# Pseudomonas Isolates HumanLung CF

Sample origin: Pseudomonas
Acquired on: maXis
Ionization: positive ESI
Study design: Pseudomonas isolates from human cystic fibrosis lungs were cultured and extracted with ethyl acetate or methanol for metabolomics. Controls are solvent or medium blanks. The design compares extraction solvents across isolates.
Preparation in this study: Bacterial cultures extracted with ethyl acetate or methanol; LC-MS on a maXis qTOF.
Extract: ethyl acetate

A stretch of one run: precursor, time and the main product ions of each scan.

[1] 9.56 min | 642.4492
#mass;RelativeIntensity
133.083;0.201
134.998;0.201
166.086;0.271
203.150;0.227
226.127;0.192
254.937;0.175
265.979;0.223
287.184;0.183
329.213;0.271
333.109;0.175
351.838;0.192
420.873;0.210
499.364;0.196
508.889;0.183
516.308;0.210
566.912;0.183
575.214;0.201
598.966;0.201
609.428;0.183
611.212;0.210
631.435;0.441
638.461;0.196
639.301;0.179
639.409;1.000
639.840;0.227
639.941;0.354
640.451;0.782
640.580;0.179

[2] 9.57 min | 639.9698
#mass;RelativeIntensity
155.183;0.488
226.954;0.726
309.239;0.417
333.185;0.536
341.190;0.417
345.001;0.500
375.185;0.500
419.216;0.441
426.751;0.452
438.246;0.429
465.246;0.417
502.905;0.464
529.365;0.595
543.165;0.417
563.388;0.464
569.334;0.548
572.321;0.441
576.350;0.548
592.391;0.500
596.568;0.429
611.020;0.429
621.740;0.524
624.606;0.571
628.949;1.000
631.427;0.476
637.395;0.762
637.973;0.584
638.275;0.441

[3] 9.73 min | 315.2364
#mass;RelativeIntensity
133.821;0.343
151.142;0.336
151.916;0.284
156.183;0.291
159.066;0.343
174.064;0.366
175.063;1.000
186.094;0.284
187.094;0.313
189.073;0.358
202.066;0.291
207.765;0.276
225.156;0.388
234.227;0.269
246.794;0.291
247.010;0.313
247.125;0.343
254.734;0.328
275.124;0.291
287.801;0.336
296.080;0.321
296.994;0.463
297.332;0.313
301.776;0.291
312.791;0.291
313.214;0.649
313.280;0.276
313.368;0.336

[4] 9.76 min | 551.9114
#mass;RelativeIntensity
133.090;0.761
134.086;0.717
156.143;0.627
181.064;0.791
188.105;0.672
210.116;0.925
215.178;1.000
229.145;0.717
283.256;0.612
286.183;0.701
298.349;0.791
309.187;0.687
312.326;0.687
320.181;0.597
373.226;0.672
386.371;0.701
417.232;0.925
481.268;0.881
512.315;0.791
517.598;0.612
536.458;0.717
539.781;0.687
543.374;0.687
544.400;0.910
549.497;0.612
549.920;0.761
550.252;0.731
550.400;0.612

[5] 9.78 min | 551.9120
#mass;RelativeIntensity
117.956;0.518
135.016;0.568
215.058;0.679
226.954;0.605
228.973;0.518
232.124;0.642
271.155;0.580
298.165;0.655
312.302;0.568
320.182;0.728
325.139;0.531
339.179;0.518
363.185;0.840
381.296;0.642
419.243;0.543
437.235;0.518
481.271;0.950
486.330;0.617
495.154;0.518
519.372;0.691
523.199;0.555
539.019;0.605
543.377;1.000
543.893;0.655
544.371;0.704
544.386;0.568
546.952;0.543
549.328;0.938

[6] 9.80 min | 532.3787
#mass;RelativeIntensity
166.096;0.873
177.001;0.592
188.103;0.789
208.032;0.732
226.965;0.760
237.230;0.747
252.168;0.620
278.218;0.690
317.208;0.563
368.185;0.535
391.406;0.592
396.924;0.563
398.893;0.521
400.169;0.535
413.441;0.535
488.174;0.662
490.282;0.620
501.447;0.577
514.145;0.620
517.299;0.634
521.360;0.690
521.798;0.535
521.872;0.986
529.164;0.718
529.311;1.000
529.878;0.592
530.300;0.535
530.392;0.718

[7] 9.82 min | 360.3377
#mass;RelativeIntensity
70.922;0.392
109.099;0.471
135.000;0.412
149.021;0.373
158.961;0.412
164.841;0.471
202.912;0.402
208.997;0.392
226.947;0.775
249.263;0.422
258.741;0.373
267.273;0.657
292.205;0.510
299.977;0.471
325.167;0.412
330.191;0.392
336.144;0.373
338.808;0.471
339.339;0.451
341.176;0.726
341.306;0.638
342.298;0.628
343.213;0.432
344.207;0.402
346.217;0.382
358.159;0.451
358.224;1.000
358.370;0.382

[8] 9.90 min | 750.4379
#mass;RelativeIntensity
413.263;0.089
693.350;0.069
709.380;1.000
710.383;0.432
711.380;0.477
712.381;0.169
713.387;0.063

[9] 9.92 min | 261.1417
#mass;RelativeIntensity
57.895;0.723
77.063;0.627
109.102;0.566
118.066;0.470
131.005;0.482
135.002;0.964
146.056;0.554
175.062;1.000
176.060;0.518
187.119;0.542
188.071;0.783
189.077;0.578
211.985;0.663
235.089;0.542
243.088;0.422
246.909;0.518
252.165;0.807
258.284;0.458
259.080;0.458
259.122;0.988
259.154;0.422
259.228;0.530

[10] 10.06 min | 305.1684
#mass;RelativeIntensity
64.054;0.491
103.954;0.472
205.194;0.343
228.840;0.417
231.128;0.398
238.903;0.352
240.045;0.380
241.036;0.324
246.119;0.324
263.041;0.574
264.224;0.380
266.152;0.380
283.688;0.546
303.111;0.963
303.124;1.000
303.136;0.648

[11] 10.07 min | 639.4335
#mass;RelativeIntensity
97.102;0.739
121.011;0.603
135.000;0.534
192.097;0.822
218.918;0.479
227.062;0.575
228.816;0.671
232.097;0.548
253.126;0.644
255.137;0.575
257.073;0.671
283.283;0.712
284.261;0.603
296.919;0.493
299.165;0.630
305.834;0.644
354.209;0.521
355.783;0.589
362.929;0.507
399.223;0.589
444.853;0.534
495.437;0.548
499.595;0.521
511.086;0.644
553.312;0.493
570.314;1.000
623.509;0.493
637.552;0.493

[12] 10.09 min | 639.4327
#mass;RelativeIntensity
133.067;0.424
136.140;0.468
177.054;0.478
200.099;0.598
203.190;0.696
238.945;0.424
270.977;0.489
283.264;1.000
299.898;0.435
311.289;0.435
339.325;0.457
365.083;0.402
391.169;0.413
413.962;0.446
446.890;0.511
452.222;0.544
455.151;0.544
471.006;0.381
495.443;0.446
496.436;0.468
569.312;0.815
575.920;0.478
623.510;0.359
629.448;0.435
635.453;0.392
636.406;0.424
637.389;0.468
637.883;0.576
